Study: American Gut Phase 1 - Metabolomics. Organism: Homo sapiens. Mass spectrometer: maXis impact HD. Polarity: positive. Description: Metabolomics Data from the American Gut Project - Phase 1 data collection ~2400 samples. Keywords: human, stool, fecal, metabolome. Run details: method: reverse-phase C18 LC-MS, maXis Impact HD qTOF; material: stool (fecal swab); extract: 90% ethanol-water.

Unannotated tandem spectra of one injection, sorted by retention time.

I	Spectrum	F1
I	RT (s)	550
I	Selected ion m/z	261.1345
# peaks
- [125.0858,781]
- [164.1055,562]
- [224.0490,1000]

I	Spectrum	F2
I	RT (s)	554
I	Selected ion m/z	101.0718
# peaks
- [100.0467,53]
- [100.0762,302]
- [101.0713,1000]

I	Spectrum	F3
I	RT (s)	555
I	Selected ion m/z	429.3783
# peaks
- [83.0872,96]
- [85.0436,109]
- [95.0869,68]
- [109.1000,76]
- [145.0999,90]
- [149.0961,101]
- [159.0763,66]
- [163.1136,109]
- [164.0849,79]
- [165.0923,448]
- [166.0972,85]
- [167.0742,265]
- [168.1054,74]
- [191.0693,101]
- [191.1421,66]
- [207.0977,107]
- [220.1543,87]
- [234.1014,66]
- [247.1679,87]
- [249.1279,71]
- [294.0236,85]
- [336.3211,71]
- [360.3307,71]
- [385.2870,76]
- [393.4075,74]
- [402.3162,76]
- [427.3031,150]
- [429.3732,1000]

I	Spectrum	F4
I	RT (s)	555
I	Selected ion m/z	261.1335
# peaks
- [81.0335,78]
- [124.0854,44]
- [176.1011,58]
- [217.1249,80]
- [244.0795,64]
- [259.1177,89]
- [259.1991,61]
- [261.1316,1000]

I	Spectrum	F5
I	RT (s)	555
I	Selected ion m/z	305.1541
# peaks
- [146.0582,54]
- [187.1541,43]
- [212.2377,55]
- [303.1447,118]
- [305.1585,1000]

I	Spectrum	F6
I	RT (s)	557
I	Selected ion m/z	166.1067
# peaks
- [94.0625,25]
- [109.0661,24]
- [109.0783,34]
- [120.0858,39]
- [124.0519,40]
- [124.0869,1000]
- [125.0742,32]
- [148.0879,131]
- [149.0737,52]
- [150.0687,26]

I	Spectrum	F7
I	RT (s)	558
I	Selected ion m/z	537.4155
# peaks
- [101.0717,88]
- [102.0750,18]
- [131.0737,14]
- [144.0181,20]
- [191.1509,16]
- [203.1288,22]
- [217.1571,13]
- [227.2433,18]
- [261.2208,16]
- [267.1637,13]
- [282.2812,128]
- [283.2850,27]
- [284.2863,16]
- [299.3088,27]
- [302.8342,14]
- [356.0636,22]
- [358.0726,13]
- [366.3743,21]
- [403.2123,14]
- [438.3787,16]
- [474.9731,26]
- [479.3208,24]
- [485.4917,20]
- [499.2781,25]
- [522.4916,38]
- [523.3848,13]
- [535.3765,13]
- [537.4132,1000]

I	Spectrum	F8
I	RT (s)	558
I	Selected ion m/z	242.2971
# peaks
- [85.1021,1000]
- [148.0900,274]
- [149.0708,339]
- [161.0661,500]
- [199.1192,452]
- [202.1398,387]
- [211.9568,355]

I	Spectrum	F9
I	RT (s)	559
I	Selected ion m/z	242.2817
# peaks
- [85.1018,213]
- [162.0690,95]
- [185.0837,66]
- [203.1079,47]
- [225.1456,57]
- [242.2834,1000]

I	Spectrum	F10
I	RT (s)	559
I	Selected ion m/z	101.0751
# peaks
- [101.0702,1000]

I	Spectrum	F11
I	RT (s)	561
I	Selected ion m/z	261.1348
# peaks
- [136.0846,53]
- [152.1729,68]
- [201.1531,42]
- [261.1337,1000]

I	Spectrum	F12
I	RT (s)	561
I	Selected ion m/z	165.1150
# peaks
- [83.0562,116]
- [84.0441,79]
- [123.0822,87]
- [124.0555,90]
- [124.0879,1000]
- [125.0704,119]
- [136.1001,83]
- [148.0403,116]
- [148.0846,144]
- [165.1110,498]

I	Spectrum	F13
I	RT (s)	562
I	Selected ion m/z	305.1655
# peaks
- [80.0438,281]
- [91.0580,328]
- [113.0578,422]
- [168.0443,328]
- [169.0319,406]
- [195.0907,422]
- [212.2090,359]
- [212.2429,281]
- [213.2362,344]
- [219.0498,453]
- [236.9880,406]
- [244.1664,516]
- [269.1761,344]
- [303.1434,1000]

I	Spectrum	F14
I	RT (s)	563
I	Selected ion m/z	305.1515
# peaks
- [81.0460,269]
- [238.0701,433]
- [261.1304,358]
- [303.1398,1000]

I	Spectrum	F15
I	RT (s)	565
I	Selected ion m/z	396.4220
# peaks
- [110.0956,54]
- [172.1693,100]
- [200.1770,77]
- [200.2077,44]
- [257.1142,73]
- [284.8116,37]
- [298.3070,37]
- [309.2733,60]
- [319.2664,39]
- [353.2190,46]
- [396.4245,1000]

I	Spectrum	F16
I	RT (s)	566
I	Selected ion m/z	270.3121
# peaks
- [90.9781,72]
- [122.0959,66]
- [124.0872,72]
- [140.1060,60]
- [149.0719,54]
- [156.9916,78]
- [184.8918,81]
- [203.0709,51]
- [216.0786,72]
- [228.1242,60]
- [230.1420,159]
- [231.1226,69]
- [252.0923,54]
- [270.3132,1000]

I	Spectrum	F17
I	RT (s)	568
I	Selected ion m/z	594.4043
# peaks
- [89.0608,35]
- [117.0862,44]
- [153.1742,71]
- [190.9061,44]
- [227.2024,58]
- [244.1679,62]
- [253.1141,35]
- [255.2287,37]
- [283.2598,137]
- [284.2666,77]
- [295.2332,44]
- [308.2916,50]
- [309.3295,46]
- [310.3151,100]
- [312.3000,79]
- [327.3296,35]
- [353.2010,50]
- [369.2811,39]
- [487.3164,52]
- [519.3243,37]
- [533.4440,41]
- [553.0154,48]
- [573.1929,37]
- [577.4921,41]
- [591.3635,60]
- [592.2869,39]
- [592.3876,58]
- [594.4046,1000]

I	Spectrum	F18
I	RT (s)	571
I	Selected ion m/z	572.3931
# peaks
- [117.0947,62]
- [135.1140,76]
- [158.1050,59]
- [216.0047,62]
- [217.1020,54]
- [227.1785,71]
- [255.2318,54]
- [256.2396,74]
- [257.2273,59]
- [268.2719,74]
- [283.2559,82]
- [332.2650,57]
- [371.2287,71]
- [391.3914,65]
- [395.2570,59]
- [402.9763,57]
- [426.4219,68]
- [475.2624,57]
- [533.2748,74]
- [553.4085,79]
- [569.3044,119]
- [569.3408,79]
- [569.4210,105]
- [569.5629,110]
- [570.2191,59]
- [570.3146,57]
- [570.4216,213]
- [572.4009,1000]

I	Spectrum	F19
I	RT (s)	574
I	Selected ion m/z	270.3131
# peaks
- [90.9799,84]
- [99.0670,69]
- [99.1155,74]
- [152.1336,91]
- [174.0967,47]
- [175.0859,84]
- [199.1165,88]
- [211.0466,42]
- [230.1406,54]
- [270.3134,1000]

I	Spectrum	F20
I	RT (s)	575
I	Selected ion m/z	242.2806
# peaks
- [130.0661,32]
- [171.1170,34]
- [194.1462,42]
- [242.2826,1000]

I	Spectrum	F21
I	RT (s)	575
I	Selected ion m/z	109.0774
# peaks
- [82.0632,58]
- [109.0771,1000]

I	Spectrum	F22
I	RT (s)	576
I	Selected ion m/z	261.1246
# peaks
- [123.0674,965]
- [203.1242,931]
- [220.1768,655]
- [259.1116,1000]

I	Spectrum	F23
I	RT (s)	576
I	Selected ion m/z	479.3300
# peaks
- [87.0415,107]
- [89.0602,107]
- [98.9838,1000]
- [116.9903,116]
- [124.9342,71]
- [136.0752,129]
- [230.0039,116]
- [256.2623,170]
- [269.2470,107]
- [290.1309,129]
- [311.1425,223]
- [351.1267,112]
- [354.9831,138]
- [401.2079,103]
- [435.3587,304]
- [436.3610,98]
- [463.4378,76]
- [476.2767,85]
- [477.2913,125]
- [477.3336,89]

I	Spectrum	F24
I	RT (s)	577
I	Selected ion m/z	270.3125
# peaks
- [134.0215,38]
- [141.1261,38]
- [148.0912,51]
- [165.0133,34]
- [169.1985,55]
- [227.2545,57]
- [229.8404,47]
- [230.1386,190]
- [231.1142,45]
- [244.1495,40]
- [254.2427,73]
- [270.3156,1000]

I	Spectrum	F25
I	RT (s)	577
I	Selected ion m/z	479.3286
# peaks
- [80.9743,50]
- [98.9845,653]
- [111.1160,44]
- [124.9358,46]
- [141.0720,42]
- [155.0000,34]
- [197.1886,40]
- [227.2086,67]
- [268.1687,34]
- [309.2168,56]
- [311.1355,79]
- [312.1388,67]
- [334.9681,36]
- [382.2362,38]
- [435.3626,36]
- [475.5013,48]
- [476.3978,34]
- [477.3721,36]
- [479.3238,1000]

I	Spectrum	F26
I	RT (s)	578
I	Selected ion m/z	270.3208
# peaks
- [148.0786,433]
- [155.1774,540]
- [156.0155,1000]
- [163.0930,865]
- [212.2501,1000]
- [230.1287,676]

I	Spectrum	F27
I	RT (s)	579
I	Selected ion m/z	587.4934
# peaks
- [150.1071,92]
- [164.0128,125]
- [166.0970,80]
- [174.0782,64]
- [175.0923,67]
- [201.9763,76]
- [227.1350,135]
- [227.1997,771]
- [228.2047,196]
- [255.2336,1000]
- [256.2307,119]
- [257.2419,86]
- [268.2731,113]
- [282.2773,80]
- [283.2627,131]
- [284.2650,73]
- [291.1848,104]
- [421.2231,64]
- [440.3509,73]
- [440.9692,61]
- [449.2530,61]
- [529.3994,83]
- [547.9772,86]
- [558.0153,116]
- [571.5275,70]
- [578.3203,92]
- [584.0678,101]
- [584.3320,138]

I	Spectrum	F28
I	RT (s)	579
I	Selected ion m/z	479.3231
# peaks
- [89.0647,82]
- [98.9853,376]
- [124.9390,87]
- [233.1845,57]
- [239.1537,77]
- [308.2527,54]
- [311.1313,146]
- [312.1432,42]
- [435.3304,89]
- [435.3652,102]
- [437.2706,74]
- [477.2242,52]
- [477.3832,74]
- [479.3235,1000]

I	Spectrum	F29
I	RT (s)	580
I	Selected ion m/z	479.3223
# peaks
- [98.9852,218]
- [103.0157,52]
- [169.1078,48]
- [227.1914,69]
- [253.0976,47]
- [267.1730,39]
- [311.1291,88]
- [340.1248,34]
- [421.2268,41]
- [423.6793,41]
- [435.3640,74]
- [436.3505,41]
- [437.3406,60]
- [475.9470,32]
- [476.4420,52]
- [479.3255,1000]

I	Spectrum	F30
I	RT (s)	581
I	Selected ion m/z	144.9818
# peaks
- [85.0390,156]
- [104.0471,87]
- [121.9652,1000]
- [131.9598,146]
- [144.9816,272]

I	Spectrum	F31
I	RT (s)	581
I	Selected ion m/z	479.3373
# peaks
- [98.9839,1000]
- [126.0660,55]
- [148.0493,75]
- [173.1510,86]
- [217.1333,78]
- [227.2001,144]
- [239.1475,52]
- [254.9727,58]
- [259.0809,58]
- [267.1745,135]
- [280.2372,69]
- [283.2792,72]
- [311.1282,92]
- [359.2296,49]
- [404.0755,52]
- [418.4307,46]
- [436.3603,69]
- [438.9416,61]
- [447.4356,72]
- [451.3737,55]
- [477.2317,86]
- [477.4427,58]

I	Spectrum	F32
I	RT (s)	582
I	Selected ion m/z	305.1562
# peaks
- [91.0511,36]
- [170.0226,41]
- [175.0307,41]
- [183.0845,36]
- [212.2366,178]
- [215.1211,38]
- [220.0986,33]
- [287.2393,61]
- [303.1092,33]
- [303.1396,171]
- [303.3121,48]
- [305.1581,1000]

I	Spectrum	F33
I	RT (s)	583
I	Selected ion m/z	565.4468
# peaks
- [115.0756,83]
- [207.1311,123]
- [237.0905,71]
- [271.1860,77]
- [278.2916,80]
- [281.2977,93]
- [282.2740,120]
- [284.2952,83]
- [300.7750,71]
- [310.3074,117]
- [310.3405,120]
- [311.1378,99]
- [311.2935,71]
- [326.2747,83]
- [337.3167,80]
- [353.8141,77]
- [399.2607,71]
- [403.7940,74]
- [423.3445,77]
- [455.5370,108]
- [497.9233,89]
- [522.8654,99]
- [546.5344,151]
- [562.3631,102]
- [563.3610,210]
- [563.4480,136]
- [563.5418,99]
- [565.4507,1000]

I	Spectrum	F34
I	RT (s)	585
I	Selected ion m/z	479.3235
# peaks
- [82.9457,27]
- [95.0868,40]
- [98.9854,251]
- [124.9368,37]
- [132.9850,28]
- [195.0061,38]
- [267.1693,52]
- [268.1751,30]
- [269.1803,27]
- [285.1904,30]
- [311.1367,70]
- [343.2224,33]
- [372.9459,41]
- [383.0027,34]
- [435.3683,33]
- [437.3810,28]
- [477.4210,38]
- [479.3259,1000]

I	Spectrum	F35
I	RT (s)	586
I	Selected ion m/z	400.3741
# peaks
- [147.0197,78]
- [168.0350,71]
- [201.0759,53]
- [211.0469,87]
- [230.9843,68]
- [232.1108,56]
- [240.1598,56]
- [308.2987,87]
- [311.2953,1000]
- [312.2990,255]
- [313.2961,75]
- [398.2090,87]

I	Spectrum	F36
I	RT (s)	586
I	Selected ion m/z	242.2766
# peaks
- [99.1165,1000]
- [184.1056,893]
- [214.1373,929]

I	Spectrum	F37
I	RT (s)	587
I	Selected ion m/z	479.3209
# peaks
- [87.0456,50]
- [98.9844,190]
- [107.9679,66]
- [124.9371,83]
- [162.9108,31]
- [165.1629,31]
- [176.0634,39]
- [177.1167,37]
- [256.2936,41]
- [267.1729,70]
- [268.1745,35]
- [293.2914,33]
- [334.9134,41]
- [339.8430,53]
- [345.2343,39]
- [385.8910,41]
- [419.2442,33]
- [432.3519,39]
- [435.3528,37]
- [436.3538,64]
- [459.4652,39]
- [476.3805,63]
- [476.4635,44]
- [477.2491,39]
- [477.2973,85]
- [477.3852,41]
- [477.4104,48]
- [479.3238,1000]

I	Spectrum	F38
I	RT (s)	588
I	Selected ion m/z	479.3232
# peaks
- [98.9868,124]
- [110.0613,31]
- [124.9399,34]
- [138.0995,22]
- [140.0655,25]
- [161.9685,22]
- [177.1139,27]
- [177.1599,18]
- [211.0522,24]
- [236.9381,36]
- [244.0824,19]
- [267.1662,19]
- [267.2249,22]
- [278.1094,18]
- [285.8103,18]
- [311.1397,39]
- [372.2394,27]
- [405.8306,21]
- [412.7437,18]
- [417.0346,18]
- [435.3527,25]
- [436.3152,26]
- [436.3677,59]
- [446.8582,27]
- [455.1973,34]
- [476.3131,22]
- [477.4200,23]
- [479.3223,1000]

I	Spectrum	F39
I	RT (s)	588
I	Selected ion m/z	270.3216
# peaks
- [113.1303,40]
- [117.0629,51]
- [132.9902,40]
- [137.0724,38]
- [158.1519,57]
- [186.0945,45]
- [228.1381,49]
- [230.1408,194]
- [253.1451,43]
- [270.3190,1000]

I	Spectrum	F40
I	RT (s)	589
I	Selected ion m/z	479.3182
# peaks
- [98.9872,238]
- [119.0827,23]
- [124.9417,28]
- [142.9447,55]
- [183.2093,42]
- [227.2010,49]
- [228.9680,42]
- [231.0625,28]
- [256.1146,42]
- [311.0791,28]
- [311.1377,70]
- [313.1454,31]
- [313.9455,60]
- [319.1476,29]
- [359.2231,26]
- [361.2119,54]
- [366.8813,38]
- [419.2779,29]
- [435.1875,31]
- [435.3561,25]
- [436.9696,33]
- [460.2581,28]
- [473.4916,26]
- [476.3909,31]
- [479.3242,1000]

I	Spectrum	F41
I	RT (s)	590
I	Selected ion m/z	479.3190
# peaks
- [87.9755,150]
- [89.0611,168]
- [98.9850,1000]
- [99.0322,120]
- [106.9519,144]
- [124.9353,126]
- [133.0819,192]
- [169.0423,162]
- [197.1195,120]
- [199.1306,138]
- [235.8460,150]
- [262.1212,198]
- [311.1401,413]
- [321.0916,120]
- [342.2112,132]
- [347.2341,132]
- [393.1677,114]
- [398.0146,180]
- [411.1964,120]
- [421.2739,108]
- [435.3491,120]
- [446.4315,204]
- [471.2616,144]
- [476.2528,108]
- [476.4160,126]
- [477.2410,156]
- [477.2703,144]
- [477.3051,120]

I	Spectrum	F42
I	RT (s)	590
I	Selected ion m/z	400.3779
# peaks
- [115.0545,62]
- [139.9891,43]
- [151.1543,59]
- [168.0450,119]
- [178.0969,69]
- [179.1451,69]
- [184.8887,40]
- [191.9474,67]
- [221.1086,50]
- [232.9957,55]
- [233.0217,50]
- [249.2567,74]
- [283.2094,64]
- [310.7638,52]
- [311.2573,90]
- [311.2949,620]
- [312.2979,233]
- [323.8766,38]
- [340.9858,43]
- [343.1646,38]
- [357.1996,71]
- [366.0939,55]
- [398.2939,62]
- [398.4212,48]
- [400.3815,1000]

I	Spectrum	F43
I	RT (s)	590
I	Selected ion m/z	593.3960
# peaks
- [99.0818,83]
- [181.1125,83]
- [184.8926,69]
- [228.1232,107]
- [267.0000,90]
- [310.3092,121]
- [311.3103,86]
- [426.1192,55]
- [479.3197,83]
- [548.0115,79]
- [573.2096,79]
- [590.3486,59]
- [590.4263,55]
- [590.5543,138]
- [591.3637,72]
- [591.4550,107]
- [593.3973,1000]

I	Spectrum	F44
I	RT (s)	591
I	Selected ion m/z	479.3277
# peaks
- [87.0415,29]
- [97.1017,15]
- [98.9829,131]
- [124.9344,18]
- [142.9517,41]
- [172.9653,19]
- [181.1580,19]
- [220.1428,15]
- [226.9501,21]
- [253.0355,30]
- [267.1760,23]
- [283.1735,23]
- [284.3246,32]
- [294.1466,41]
- [311.0820,16]
- [311.1381,24]
- [328.9450,15]
- [329.1495,18]
- [343.2220,20]
- [408.9730,24]
- [412.2352,14]
- [431.3524,24]
- [431.3946,25]
- [435.3500,34]
- [440.9586,27]
- [460.0459,23]
- [465.3611,17]
- [479.3247,1000]

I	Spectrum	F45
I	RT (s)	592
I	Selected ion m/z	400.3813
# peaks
- [85.0627,55]
- [91.0917,53]
- [100.1196,37]
- [135.1155,32]
- [148.1151,41]
- [262.9291,28]
- [281.0050,52]
- [295.1969,48]
- [309.2705,34]
- [311.2993,805]
- [311.3729,68]
- [312.2222,39]
- [312.2986,92]
- [357.1264,28]
- [380.2296,39]
- [398.2110,55]
- [398.2616,48]
- [398.3646,34]
- [400.3781,1000]

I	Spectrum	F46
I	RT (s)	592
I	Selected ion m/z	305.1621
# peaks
- [91.0541,557]
- [100.1157,414]
- [101.0709,457]
- [106.0738,471]
- [152.0343,300]
- [168.0386,357]
- [170.1106,486]
- [190.0184,257]
- [212.2423,1000]
- [213.2402,371]
- [236.9946,271]
- [285.1772,314]
- [303.1462,814]
- [303.1888,329]

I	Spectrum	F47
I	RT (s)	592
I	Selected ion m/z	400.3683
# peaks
- [133.0650,62]
- [162.9986,32]
- [195.9709,34]
- [233.0226,34]
- [299.1471,66]
- [310.7259,34]
- [311.2593,62]
- [311.2929,1000]
- [312.2973,46]
- [331.1466,40]
- [342.0107,34]
- [357.8189,34]

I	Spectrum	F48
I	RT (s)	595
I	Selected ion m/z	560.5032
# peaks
- [98.9848,124]
- [125.0819,127]
- [127.0648,85]
- [149.1086,76]
- [158.9620,51]
- [170.0264,73]
- [172.9995,51]
- [233.1909,57]
- [264.2687,118]
- [282.2794,63]
- [293.1782,57]
- [305.1022,51]
- [327.2691,60]
- [393.2093,76]
- [479.3144,60]
- [515.2449,54]
- [515.3171,115]
- [546.5237,326]
- [558.3655,51]
- [560.4985,1000]

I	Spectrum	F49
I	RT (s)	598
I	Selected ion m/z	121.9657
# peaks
- [92.5024,422]
- [121.9680,1000]

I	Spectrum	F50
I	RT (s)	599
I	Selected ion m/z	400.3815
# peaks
- [97.1061,53]
- [104.0145,36]
- [121.0997,24]
- [131.0720,35]
- [134.0907,35]
- [230.1010,36]
- [231.1097,49]
- [231.2111,21]
- [233.0198,23]
- [262.9671,20]
- [271.9572,30]
- [311.2968,1000]
- [312.2987,110]
- [330.1484,21]
- [353.0284,24]
- [361.2297,21]

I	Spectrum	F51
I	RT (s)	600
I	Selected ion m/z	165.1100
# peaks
- [83.0595,104]
- [84.0431,94]
- [96.0665,88]
- [124.0874,1000]
- [125.0733,165]
- [148.0611,57]
- [148.0857,192]
- [150.1264,57]
